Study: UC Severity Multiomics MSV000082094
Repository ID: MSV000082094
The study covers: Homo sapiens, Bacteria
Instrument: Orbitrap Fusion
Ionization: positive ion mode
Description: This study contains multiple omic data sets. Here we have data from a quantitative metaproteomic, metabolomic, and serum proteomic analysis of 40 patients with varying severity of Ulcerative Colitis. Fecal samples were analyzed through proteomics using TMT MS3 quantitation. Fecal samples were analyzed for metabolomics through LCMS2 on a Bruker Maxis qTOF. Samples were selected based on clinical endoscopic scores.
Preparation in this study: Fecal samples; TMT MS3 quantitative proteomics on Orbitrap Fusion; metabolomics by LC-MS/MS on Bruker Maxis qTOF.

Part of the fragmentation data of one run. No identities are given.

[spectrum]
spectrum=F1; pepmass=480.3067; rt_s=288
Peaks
104.1087 (22)
105.1113 (10)
115.0766 (9)
130.0656 (28)
135.0806 (10)
155.0835 (12)
166.0827 (11)
168.0996 (8)
180.1025 (22)
184.0718 (54)
188.0722 (9)
193.0476 (9)
196.0603 (14)
203.1440 (10)
208.0975 (13)
227.1324 (10)
253.1910 (9)
255.1338 (9)
283.1178 (30)
284.1213 (9)
287.2036 (10)
295.1483 (15)
311.1493 (9)
365.0990 (12)
382.2113 (9)
382.3475 (100)
383.3407 (19)
393.1224 (36)

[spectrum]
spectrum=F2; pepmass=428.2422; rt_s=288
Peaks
93.0735 (5)
130.0646 (5)
134.0980 (4)
149.0612 (4)
160.0418 (7)
160.0762 (7)
166.0846 (5)
171.0853 (6)
180.0994 (14)
183.0548 (4)
185.1322 (5)
197.1081 (4)
207.0786 (5)
226.1815 (4)
242.0702 (6)
246.0719 (4)
264.2005 (4)
271.1772 (4)
287.1739 (4)
343.1366 (4)
350.2076 (10)
364.2269 (5)
390.0699 (6)
392.2198 (100)
393.2216 (24)
410.2260 (30)
411.2316 (8)
428.2462 (6)

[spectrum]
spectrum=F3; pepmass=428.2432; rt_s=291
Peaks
93.0688 (7)
95.0836 (9)
154.0802 (6)
163.1086 (7)
166.0501 (9)
173.1389 (7)
180.0987 (23)
181.1120 (10)
186.0467 (6)
208.1434 (9)
211.0857 (6)
217.1683 (7)
219.0269 (6)
233.1281 (7)
302.0992 (6)
311.1974 (9)
315.1948 (6)
341.1336 (6)
348.2288 (7)
350.2054 (11)
368.2193 (6)
372.0602 (9)
390.0862 (6)
392.2204 (100)
393.2241 (20)
408.0811 (7)
410.2285 (38)
411.2294 (7)

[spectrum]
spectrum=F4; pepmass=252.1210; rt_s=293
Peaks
77.0374 (5)
80.0493 (27)
92.0519 (5)
99.0823 (4)
107.0473 (4)
108.0434 (100)
109.0468 (5)
110.0578 (9)
110.1041 (4)
130.0730 (4)
134.1007 (4)
136.0376 (74)
137.0412 (8)
143.0795 (4)
154.0500 (4)
162.1290 (4)
173.0820 (4)
202.0914 (5)
234.1089 (27)
238.1575 (4)

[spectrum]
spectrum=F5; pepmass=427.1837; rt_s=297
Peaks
169.0990 (1)
180.0989 (2)
250.0779 (2)
262.0729 (1)
265.0580 (6)
275.1553 (1)
278.0367 (2)
278.0711 (2)
279.0471 (2)
283.0673 (1)
287.1154 (1)
292.0448 (2)
347.1731 (11)
348.1725 (3)
363.1636 (5)
365.1794 (6)
381.1747 (2)
391.1602 (100)
392.1644 (24)
393.0430 (2)
393.1609 (2)
408.2467 (2)
409.1724 (92)
410.1731 (18)
410.2411 (1)
411.1725 (4)
425.2465 (1)
427.1833 (6)

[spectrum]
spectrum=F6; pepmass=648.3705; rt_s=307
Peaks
105.0745 (6)
135.1001 (7)
137.0771 (6)
144.1043 (12)
149.0957 (7)
159.1137 (8)
161.1357 (6)
179.0636 (6)
180.1015 (100)
181.1062 (20)
183.0826 (11)
196.0753 (6)
201.0270 (7)
208.0553 (6)
223.0984 (6)
251.1360 (11)
257.1234 (6)
289.1913 (5)
303.1703 (9)
305.1831 (10)
344.1855 (73)
345.1894 (36)
346.1530 (8)
378.0884 (7)
524.2745 (5)
645.3106 (6)
646.3669 (6)
648.3666 (43)

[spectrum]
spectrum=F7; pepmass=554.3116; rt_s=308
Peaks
102.0525 (4)
107.0490 (6)
121.0798 (4)
137.0237 (4)
148.0391 (15)
166.0493 (100)
167.0534 (10)
174.1062 (4)
175.1432 (4)
180.1029 (16)
201.1187 (5)
201.1614 (5)
229.1121 (4)
235.0960 (4)
238.1608 (4)
250.0597 (5)
284.1247 (5)
288.1484 (4)
301.1462 (5)
311.1139 (3)
320.1450 (4)
355.1740 (4)
355.2560 (4)
363.2073 (4)
365.0569 (4)
371.1330 (4)
471.3147 (4)
506.3629 (4)

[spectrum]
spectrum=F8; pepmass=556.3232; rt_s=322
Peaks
116.0671 (5)
126.0904 (9)
131.0824 (6)
133.0641 (7)
137.0609 (6)
148.0368 (22)
149.0481 (5)
166.0484 (100)
167.0526 (16)
179.1102 (5)
180.0952 (8)
203.1723 (5)
221.1125 (5)
237.1611 (8)
239.1671 (7)
248.1057 (5)
248.1447 (6)
281.1303 (5)
312.1133 (6)
364.2181 (5)
368.0721 (5)
370.2213 (5)
372.1115 (5)
432.1693 (5)
478.2467 (6)
518.1591 (5)
519.3037 (6)
556.3280 (6)

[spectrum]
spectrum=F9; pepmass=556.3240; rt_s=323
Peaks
95.0873 (5)
107.0867 (4)
109.1017 (4)
135.0850 (4)
143.1135 (4)
147.0402 (6)
148.0397 (11)
166.0486 (100)
167.0468 (7)
173.1288 (4)
173.1445 (4)
175.0403 (4)
180.1007 (12)
181.1392 (4)
187.0510 (4)
195.1414 (5)
230.0890 (4)
238.1751 (4)
295.0942 (4)
295.1459 (7)
307.2054 (4)
349.2014 (4)
358.2879 (4)
360.1546 (4)
374.2557 (4)
415.2395 (4)
449.2737 (4)
489.1280 (5)

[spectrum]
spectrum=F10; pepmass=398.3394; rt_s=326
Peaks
81.0700 (4)
107.0512 (6)
109.0266 (4)
121.0641 (7)
123.0367 (4)
143.0850 (4)
145.0942 (5)
147.1262 (6)
157.0546 (5)
161.1387 (4)
162.1340 (5)
163.0720 (5)
173.1294 (5)
189.1615 (5)
231.1395 (7)
271.2435 (5)
272.2129 (4)
275.0140 (4)
319.2794 (5)
333.1514 (5)
337.1954 (4)
382.1458 (4)
382.1777 (5)
398.3402 (100)

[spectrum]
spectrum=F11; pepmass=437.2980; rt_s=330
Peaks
84.0825 (13)
93.0731 (15)
97.1016 (6)
109.1043 (7)
112.0426 (7)
120.0884 (7)
123.0518 (6)
125.0994 (15)
138.1247 (7)
145.1010 (10)
153.0446 (7)
192.1434 (6)
202.0726 (6)
204.1724 (100)
205.1736 (7)
210.1505 (6)
221.1915 (8)
222.1825 (15)
223.1417 (7)
235.1374 (7)
252.0689 (7)
267.2028 (82)
268.2080 (16)
276.1981 (34)
277.1935 (7)
296.1328 (6)
303.1539 (6)
339.2202 (33)

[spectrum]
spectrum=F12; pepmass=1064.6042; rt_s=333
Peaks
133.0639 (2)
180.1047 (4)
191.0962 (2)
206.1087 (2)
216.1027 (2)
249.1318 (2)
281.1045 (2)
317.0964 (2)
327.1724 (2)
382.2736 (2)
411.1820 (2)
438.2141 (2)
456.2470 (2)
470.2615 (6)
471.3086 (2)
555.2742 (3)
587.2380 (2)
593.3288 (8)
594.3343 (3)
595.3478 (100)
596.3521 (42)
597.3542 (11)
617.2618 (2)
617.3537 (2)
650.3360 (2)
746.2230 (2)
841.3467 (2)
1064.5986 (2)

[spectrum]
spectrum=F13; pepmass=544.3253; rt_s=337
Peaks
107.0834 (20)
121.0602 (10)
136.0372 (17)
147.1144 (13)
154.0453 (19)
157.0973 (11)
159.1150 (10)
211.1430 (14)
213.1622 (24)
218.0881 (10)
229.1560 (10)
236.0932 (35)
256.0930 (10)
319.2353 (26)
331.0691 (12)
337.2576 (11)
338.2527 (23)
349.0972 (10)
457.0877 (11)
478.3003 (12)
490.2933 (27)
492.0828 (17)
493.0778 (12)
508.3128 (12)
510.0918 (100)
511.0955 (19)
528.0997 (46)
529.1011 (11)

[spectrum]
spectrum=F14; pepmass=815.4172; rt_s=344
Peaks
101.0708 (6)
135.0861 (6)
137.0650 (5)
180.1024 (8)
220.0640 (6)
223.0832 (7)
232.0810 (6)
255.1199 (6)
291.1667 (7)
303.1578 (7)
381.1898 (8)
400.1722 (29)
401.1781 (12)
412.1768 (5)
423.1906 (10)
425.2186 (11)
429.2452 (10)
430.1918 (5)
464.3084 (6)
489.3171 (8)
525.2555 (100)
526.2667 (18)
527.2794 (5)
580.2683 (8)
638.3229 (6)
690.3564 (32)
691.3447 (24)
815.4235 (59)

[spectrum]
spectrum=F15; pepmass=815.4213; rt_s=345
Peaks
89.1097 (8)
123.0422 (5)
123.0810 (6)
130.0606 (5)
136.0385 (5)
137.0974 (7)
156.0776 (9)
184.0717 (6)
191.1272 (5)
216.0950 (5)
237.1061 (5)
295.1348 (6)
301.1761 (6)
355.2543 (7)
391.2807 (5)
400.1738 (43)
425.1224 (7)
427.2285 (7)
481.2120 (6)
525.2539 (100)
526.2678 (31)
527.2312 (9)
528.2709 (8)
549.2977 (6)
690.3454 (20)
691.3321 (9)
692.3409 (7)
815.4194 (63)

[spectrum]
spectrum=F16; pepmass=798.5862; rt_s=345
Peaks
84.0505 (4)
166.0601 (4)
180.1001 (17)
197.0788 (4)
203.1826 (4)
215.1815 (4)
223.0892 (5)
267.1120 (5)
327.2715 (5)
332.0897 (5)
337.2498 (11)
351.2061 (4)
352.1268 (4)
355.2638 (15)
356.2660 (10)
373.2733 (76)
374.2747 (26)
391.2820 (100)
392.2863 (15)
393.2852 (8)
394.0853 (6)
405.2166 (4)
407.1835 (8)
408.3212 (5)
409.2672 (8)
413.2646 (61)
725.3375 (4)
795.3500 (5)

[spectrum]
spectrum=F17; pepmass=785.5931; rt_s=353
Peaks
108.0854 (2)
121.1021 (2)
154.0531 (2)
159.0669 (2)
161.1361 (3)
166.0559 (2)
175.1479 (2)
180.1049 (3)
181.0820 (3)
187.1071 (2)
194.1224 (2)
195.1356 (3)
215.1838 (4)
221.1109 (2)
221.1515 (3)
253.1044 (2)
286.1448 (3)
339.2681 (14)
340.2704 (2)
357.2784 (100)
358.2826 (23)
359.2896 (3)
375.2918 (13)
376.2094 (2)
377.2246 (2)
455.2567 (2)
459.1368 (2)
471.2712 (2)

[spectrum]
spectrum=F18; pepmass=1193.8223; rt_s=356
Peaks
413.2639 (100)
414.2668 (23)
415.2675 (3)
431.2717 (3)
454.2908 (1)
803.5443 (61)
804.5452 (32)
805.5502 (10)
806.5529 (1)

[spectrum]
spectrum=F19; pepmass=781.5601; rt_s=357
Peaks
145.0971 (1)
149.1305 (1)
163.1462 (1)
201.1609 (1)
215.1788 (1)
245.1524 (1)
247.1644 (2)
309.2543 (30)
310.2574 (9)
311.2556 (1)
319.2384 (2)
327.2665 (2)
337.2497 (14)
338.2505 (3)
355.2608 (68)
356.2632 (18)
357.2677 (2)
373.2706 (100)
374.2738 (27)
375.2763 (4)
391.2806 (47)
392.2856 (12)
393.2883 (1)

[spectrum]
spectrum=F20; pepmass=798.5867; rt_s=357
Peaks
309.2567 (5)
310.2597 (1)
337.2547 (3)
355.2605 (16)
356.2641 (4)
373.2724 (47)
374.2767 (13)
375.2809 (1)
391.2826 (100)
392.2867 (23)
393.2894 (4)
408.3101 (5)
409.3217 (1)
411.2755 (2)
413.2647 (17)

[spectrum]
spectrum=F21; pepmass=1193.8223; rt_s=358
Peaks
155.0671 (4)
217.1490 (2)
250.1367 (1)
277.1480 (1)
308.0920 (1)
358.1917 (1)
413.2645 (100)
414.2676 (38)
415.2697 (6)
431.2738 (6)
432.2803 (2)
443.3000 (1)
454.2844 (1)
460.3408 (2)
508.2894 (1)
651.3237 (1)
678.4252 (1)
803.5396 (59)
804.5441 (36)
805.5458 (11)
806.5560 (2)
1019.3253 (1)
1032.5640 (1)

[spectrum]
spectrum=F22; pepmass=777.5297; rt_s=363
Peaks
165.1238 (1)
243.1363 (1)
307.2418 (2)
309.2559 (1)
325.2486 (21)
326.2550 (6)
335.2357 (4)
353.2467 (9)
354.2516 (3)
355.2570 (2)
371.2549 (100)
372.2574 (26)
373.2660 (5)
389.2662 (22)
390.2705 (7)
391.2795 (1)

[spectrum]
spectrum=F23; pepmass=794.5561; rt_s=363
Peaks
136.0898 (2)
162.0968 (1)
259.1724 (1)
325.2482 (4)
326.2527 (4)
327.2629 (1)
349.1673 (1)
353.2455 (4)
354.2507 (2)
369.3301 (1)
371.2564 (100)
372.2592 (21)
373.2560 (4)
374.2820 (2)
389.2670 (98)
390.2713 (19)
391.2755 (6)
392.2847 (1)
403.2006 (3)
403.2480 (2)
406.2272 (1)
406.2936 (41)
407.2447 (1)
407.2975 (10)
408.2935 (2)
409.2689 (1)
411.2482 (45)
426.7536 (2)

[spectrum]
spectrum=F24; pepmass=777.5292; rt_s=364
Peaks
243.1358 (1)
325.2489 (25)
326.2531 (5)
327.2587 (1)
335.2411 (2)
353.2438 (10)
354.2487 (4)
355.2592 (1)
371.2540 (100)
372.2584 (26)
373.2656 (3)
389.2646 (22)
390.2672 (3)
391.2753 (1)

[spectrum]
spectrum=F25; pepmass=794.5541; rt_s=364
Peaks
97.0602 (1)
147.1171 (1)
321.2383 (1)
325.2494 (7)
326.2512 (2)
353.2399 (6)
354.2460 (2)
371.2544 (100)
372.2591 (20)
373.2593 (3)
389.2630 (80)
390.2666 (23)
391.2777 (5)
403.2480 (2)
404.2228 (1)
405.2431 (2)
406.2387 (1)
406.2924 (38)
407.1915 (2)
407.2931 (7)
408.3019 (2)
409.2494 (2)
411.2465 (35)
412.2531 (1)
437.1819 (1)
495.2391 (1)

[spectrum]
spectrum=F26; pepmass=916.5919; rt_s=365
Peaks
113.0598 (2)
119.0777 (1)
129.0356 (2)
215.1410 (2)
217.1343 (2)
269.0768 (2)
321.2573 (2)
339.2648 (8)
347.2224 (2)
371.2411 (2)
411.2469 (2)
415.3179 (2)
429.2199 (2)
437.1884 (3)
458.1970 (2)
482.3803 (2)
492.3078 (100)
493.3116 (25)
494.3221 (6)
501.3440 (2)
508.3248 (2)
510.3199 (59)
511.3188 (17)
512.3367 (2)
527.2534 (2)
529.3242 (3)
530.2858 (2)
550.3092 (2)

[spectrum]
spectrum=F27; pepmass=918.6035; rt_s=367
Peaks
120.0820 (3)
161.1293 (3)
209.1279 (3)
223.1689 (3)
236.0822 (3)
259.0722 (3)
259.1689 (3)
273.1775 (5)
303.1720 (3)
307.2162 (3)
316.1506 (4)
321.2578 (4)
339.2623 (3)
393.2414 (4)
413.2669 (5)
483.2066 (3)
492.3078 (100)
493.3070 (27)
494.3082 (7)
501.1954 (4)
503.2799 (4)
510.3187 (36)
511.3215 (12)
512.3196 (4)
515.3670 (3)
528.3220 (11)
529.3290 (5)
550.3033 (3)

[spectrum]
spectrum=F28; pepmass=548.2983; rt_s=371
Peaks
122.0722 (3)
139.0982 (3)
175.1165 (3)
189.1573 (4)
203.1926 (3)
213.0483 (3)
214.0500 (3)
217.1602 (3)
223.0871 (3)
236.0876 (3)
239.1024 (3)
297.1196 (4)
301.2044 (3)
315.0775 (4)
357.2726 (5)
402.1732 (3)
413.2457 (4)
492.3032 (4)
510.0975 (13)
511.1081 (8)
514.3014 (3)
528.1030 (6)
529.1299 (4)
530.2853 (12)
531.2876 (9)
532.2971 (4)
546.3476 (3)
548.2965 (100)

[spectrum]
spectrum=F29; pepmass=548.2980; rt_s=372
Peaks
103.0243 (3)
121.1052 (3)
123.0382 (2)
135.0810 (2)
136.1119 (2)
162.1143 (3)
171.1200 (2)
191.1438 (2)
193.0788 (3)
211.0392 (2)
243.1457 (2)
245.1388 (2)
309.2590 (3)
311.2801 (3)
330.1398 (2)
335.2023 (2)
358.0529 (2)
382.1944 (2)
412.2191 (2)
459.3120 (2)
510.0941 (6)
511.0887 (4)
512.2695 (7)
514.2953 (2)
528.1089 (2)
530.2921 (14)
531.2864 (3)
548.2991 (100)

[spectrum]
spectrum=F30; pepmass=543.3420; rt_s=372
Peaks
105.0726 (8)
145.1029 (38)
147.1179 (6)
148.0343 (9)
149.1333 (19)
166.0486 (65)
177.0865 (8)
179.0399 (7)
213.1638 (8)
215.1783 (11)
229.1625 (11)
245.1518 (14)
249.1755 (7)
259.1670 (7)
309.2603 (100)
310.2584 (31)
319.2386 (17)
337.2512 (22)
338.2580 (12)
355.2626 (50)
356.2590 (10)
373.2718 (14)
510.0912 (9)
511.0941 (8)
526.3064 (15)
527.3242 (13)
528.1048 (10)
541.3112 (8)

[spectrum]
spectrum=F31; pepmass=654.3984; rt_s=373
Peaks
116.0412 (9)
133.1035 (6)
134.0593 (100)
135.0643 (12)
151.0766 (11)
152.0696 (96)
175.1445 (9)
180.1049 (8)
187.1444 (7)
205.1574 (6)
207.1344 (9)
209.0838 (7)
241.1585 (9)
253.1472 (6)
259.2080 (9)
261.1544 (6)
277.2057 (6)
281.1863 (6)
283.1454 (9)
329.1499 (6)
345.2939 (7)
349.1662 (6)
362.9965 (6)
467.3267 (7)
485.3226 (5)
570.2668 (9)
652.3217 (6)
654.4048 (10)

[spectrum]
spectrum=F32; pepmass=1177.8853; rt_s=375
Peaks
339.2635 (4)
357.2764 (100)
358.2782 (28)
359.2794 (5)
375.2863 (49)
376.2904 (13)
377.3010 (1)
393.2966 (5)
394.3015 (1)
767.5773 (9)
768.5836 (5)
769.5750 (1)
785.5858 (73)
786.5888 (46)
787.5927 (12)
788.5958 (2)

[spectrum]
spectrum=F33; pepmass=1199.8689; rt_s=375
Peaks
415.2790 (100)
416.2819 (27)
417.2808 (3)
433.2920 (15)
434.2952 (5)
456.3059 (2)
807.5695 (76)
808.5739 (46)
809.5790 (13)
810.5778 (3)

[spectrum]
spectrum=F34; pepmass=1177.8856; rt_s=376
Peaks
339.2652 (3)
357.2756 (100)
358.2798 (24)
359.2822 (4)
375.2860 (48)
376.2899 (12)
377.2922 (2)
393.2960 (7)
394.3010 (2)
767.5800 (9)
768.5837 (4)
769.5845 (1)
785.5883 (90)
786.5917 (49)
787.5952 (13)
788.5990 (3)

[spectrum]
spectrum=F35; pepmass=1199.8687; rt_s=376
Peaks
415.2779 (100)
416.2810 (30)
417.2856 (4)
433.2873 (15)
434.2904 (3)
456.3043 (1)
807.5680 (87)
808.5699 (47)
809.5772 (13)
810.5770 (2)

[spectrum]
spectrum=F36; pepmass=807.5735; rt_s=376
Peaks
357.2740 (5)
358.2801 (1)
415.2777 (100)
416.2826 (26)
417.2803 (5)
433.2865 (14)
434.2922 (4)
608.9194 (1)
807.5757 (1)

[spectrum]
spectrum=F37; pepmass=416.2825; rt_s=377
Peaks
93.0706 (48)
107.0836 (71)
119.0839 (58)
131.0838 (47)
135.1157 (81)
145.0995 (62)
147.1189 (83)
159.1156 (83)
161.0927 (40)
161.1304 (83)
171.1162 (52)
175.1453 (71)
181.1208 (66)
185.1344 (43)
187.1471 (53)
189.1571 (49)
199.1451 (61)
201.1707 (46)
213.1604 (87)
227.1744 (60)
235.1667 (48)
239.1839 (43)
255.2062 (67)
357.2692 (42)
358.2796 (44)
397.3090 (100)
398.3122 (43)
416.2850 (63)

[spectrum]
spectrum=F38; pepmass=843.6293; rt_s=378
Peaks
114.1041 (5)
136.0397 (14)
154.0478 (7)
209.1536 (5)
215.1795 (5)
224.2067 (5)
233.2233 (5)
279.2332 (8)
292.1497 (7)
337.2446 (5)
351.2316 (6)
357.2787 (17)
358.2837 (7)
397.3060 (100)
398.3123 (20)
399.3251 (5)
414.2591 (10)
415.3159 (100)
416.3199 (29)
417.3279 (6)
432.2740 (26)
433.2614 (6)
434.3240 (5)
448.2484 (24)
449.2590 (13)
449.2858 (10)
450.2800 (8)
453.2024 (5)

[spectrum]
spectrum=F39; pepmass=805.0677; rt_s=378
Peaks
209.1042 (2)
265.1816 (1)
278.2201 (2)
357.2740 (5)
358.2811 (3)
373.2708 (2)
375.2830 (3)
408.3141 (7)
409.3075 (6)
410.2624 (4)
410.3254 (7)
411.1941 (2)
411.2408 (2)
412.3300 (1)
413.1862 (2)
413.2645 (100)
414.2671 (27)
415.1999 (1)
415.2797 (95)
416.2818 (17)
417.2818 (2)
433.2909 (16)
434.2872 (3)
435.2061 (1)
453.1817 (1)
456.3103 (2)
605.8693 (1)
785.6033 (2)

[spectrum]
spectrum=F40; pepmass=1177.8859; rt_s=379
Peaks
155.0680 (5)
218.1193 (4)
225.0677 (4)
307.1847 (4)
344.1681 (5)
357.2763 (100)
358.2776 (28)
373.2729 (6)
375.2816 (23)
376.2884 (8)
376.3208 (6)
393.3002 (5)
447.2422 (4)
464.3561 (5)
543.2283 (4)
767.5707 (10)
782.5582 (7)
783.5856 (22)
784.5859 (11)
785.5898 (20)
786.5932 (17)
1123.4398 (4)
1150.2605 (6)

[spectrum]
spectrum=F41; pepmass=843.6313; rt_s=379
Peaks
136.0417 (5)
145.1023 (4)
177.1212 (3)
255.2117 (4)
261.2228 (5)
279.2389 (3)
286.1491 (2)
305.1789 (3)
356.2585 (2)
357.2780 (4)
373.2708 (5)
374.2690 (4)
380.3035 (3)
390.3315 (2)
397.3073 (69)
398.3124 (26)
399.3090 (6)
408.3127 (4)
413.2608 (2)
414.2555 (4)
415.3186 (100)
416.3208 (17)
417.3236 (3)
419.3506 (3)
448.2628 (3)
449.2472 (4)
451.1049 (3)
454.2205 (4)

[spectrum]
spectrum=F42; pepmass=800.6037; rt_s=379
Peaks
180.1019 (1)
197.0875 (1)
209.0751 (1)
337.2478 (3)
338.2601 (1)
355.2622 (24)
356.2637 (5)
357.2752 (3)
358.2796 (1)
373.2733 (24)
374.2774 (7)
375.2706 (2)
408.3083 (44)
409.3117 (15)
410.2364 (1)
410.3197 (4)
413.2635 (100)
414.2671 (15)
739.2939 (2)

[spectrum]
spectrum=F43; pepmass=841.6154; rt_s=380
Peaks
136.0402 (3)
217.1640 (2)
279.2305 (3)
301.2131 (2)
337.2525 (2)
355.2638 (6)
357.2663 (2)
373.2760 (2)
379.2938 (3)
383.3208 (2)
390.3150 (2)
396.2957 (3)
397.3062 (95)
398.3127 (25)
399.3149 (5)
400.3208 (2)
413.2679 (3)
413.2907 (3)
414.2539 (4)
415.3161 (100)
416.3219 (20)
417.3205 (4)
432.2663 (4)
433.2723 (3)
448.2644 (4)
449.2782 (4)
450.2790 (5)
451.2906 (2)

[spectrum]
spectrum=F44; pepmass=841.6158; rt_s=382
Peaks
105.0712 (4)
137.0572 (6)
145.1020 (4)
209.0823 (6)
211.1355 (4)
227.1754 (5)
287.1987 (5)
307.1411 (4)
355.2765 (5)
373.2651 (9)
378.2263 (4)
390.3140 (5)
395.2958 (5)
397.3073 (100)
397.3588 (4)
398.2245 (6)
398.3094 (18)
399.3142 (4)
404.2538 (4)
413.3021 (17)
415.3174 (95)
416.3223 (41)
417.3241 (6)
432.2748 (6)
437.1876 (6)
449.2760 (5)
547.3423 (4)
736.3684 (4)

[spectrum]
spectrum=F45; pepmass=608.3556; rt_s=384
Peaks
85.0289 (7)
105.0706 (6)
135.1183 (7)
166.0840 (6)
169.1056 (7)
179.0806 (8)
186.1413 (7)
187.1035 (6)
197.1324 (7)
206.1053 (7)
213.0090 (6)
214.0594 (7)
279.1304 (7)
279.1559 (7)
290.1306 (8)
295.1500 (20)
296.1196 (8)
301.1478 (7)
328.2300 (6)
337.1030 (22)
338.1105 (11)
378.1506 (7)
397.1889 (7)
468.2489 (6)
590.3640 (10)
606.3464 (10)
606.3893 (7)
608.3570 (100)

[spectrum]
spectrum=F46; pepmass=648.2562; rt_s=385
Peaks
121.0982 (5)
123.0419 (5)
139.0813 (4)
149.0535 (11)
155.0727 (7)
175.1535 (4)
178.1215 (4)
192.1495 (4)
196.1169 (4)
197.1158 (4)
251.1041 (6)
278.1385 (7)
302.2175 (3)
314.1414 (4)
328.2275 (4)
334.1404 (7)
335.1414 (4)
335.2046 (4)
337.1062 (100)
337.2180 (4)
338.1036 (12)
339.1138 (4)
339.1766 (4)
348.0611 (4)
393.2020 (4)
428.3235 (4)
468.2465 (5)
532.3482 (5)

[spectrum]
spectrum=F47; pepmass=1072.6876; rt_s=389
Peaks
213.1119 (2)
299.1411 (1)
412.2482 (1)
454.2740 (1)
492.3104 (14)
493.3129 (9)
508.2980 (1)
510.3186 (21)
511.3286 (5)
512.3246 (3)
528.2634 (1)
528.3289 (62)
529.3336 (18)
530.3415 (6)
543.3192 (3)
544.3010 (2)
545.3591 (2)
546.3199 (1)
546.3627 (4)
547.1141 (2)
547.3602 (6)
548.3506 (2)
549.3383 (2)
550.3107 (100)
551.3143 (6)
552.3204 (2)
1055.6392 (1)
1056.6584 (2)

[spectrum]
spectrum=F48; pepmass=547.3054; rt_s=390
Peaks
95.0842 (3)
115.0744 (3)
154.0524 (3)
164.0830 (4)
205.0859 (2)
229.1639 (4)
236.0891 (3)
321.2589 (3)
328.1504 (4)
330.1646 (4)
339.2662 (15)
340.2738 (5)
382.1972 (3)
384.2175 (3)
396.2170 (2)
413.2692 (3)
492.3098 (100)
493.3152 (37)
494.3187 (5)
510.3163 (16)
511.3335 (6)
520.2903 (3)
520.7972 (4)
528.0939 (6)
528.3359 (10)
529.3336 (5)
532.2958 (10)
545.3649 (3)

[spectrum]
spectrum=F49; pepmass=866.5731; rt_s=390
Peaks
173.1289 (2)
197.1121 (3)
199.0932 (2)
238.1115 (2)
279.1975 (2)
293.2122 (2)
335.2169 (2)
337.1031 (2)
337.2291 (2)
339.2414 (6)
341.1686 (2)
351.1286 (2)
352.1637 (2)
355.2142 (3)
413.1849 (3)
467.3150 (3)
475.2847 (3)
492.3105 (3)
495.3219 (2)
530.1996 (2)
547.3374 (3)
547.3727 (3)
547.4142 (2)
548.2939 (3)
550.3134 (100)
551.3203 (35)
551.3722 (3)
552.3130 (10)

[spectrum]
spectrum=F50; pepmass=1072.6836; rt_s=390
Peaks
108.0789 (2)
155.0645 (2)
205.1196 (2)
258.1461 (2)
339.2632 (2)
492.3080 (16)
493.3139 (3)
494.3256 (3)
510.3211 (19)
511.3312 (4)
512.3214 (3)
528.3291 (46)
529.3328 (18)
530.3403 (6)
543.3358 (3)
544.3395 (2)
545.2941 (2)
545.3419 (2)
546.1161 (3)
546.3527 (3)
547.3191 (2)
547.3582 (4)
548.3018 (8)
549.3024 (4)
550.2394 (2)
550.3141 (100)
551.3234 (3)
596.2915 (2)

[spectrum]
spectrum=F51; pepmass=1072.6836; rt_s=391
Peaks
155.0748 (7)
167.0742 (8)
239.0927 (7)
243.0272 (8)
271.2397 (7)
303.2050 (7)
339.1271 (8)
492.3150 (14)
493.3044 (6)
508.3040 (8)
510.3244 (21)
526.3191 (21)
528.3344 (99)
529.3361 (29)
530.3354 (9)
543.3320 (10)
545.3453 (23)
546.1245 (15)
547.3545 (9)
548.3016 (100)
549.3126 (23)
549.3549 (9)
550.3176 (84)
551.3218 (9)
573.2986 (8)
582.3223 (6)
585.2910 (8)
1030.8101 (6)
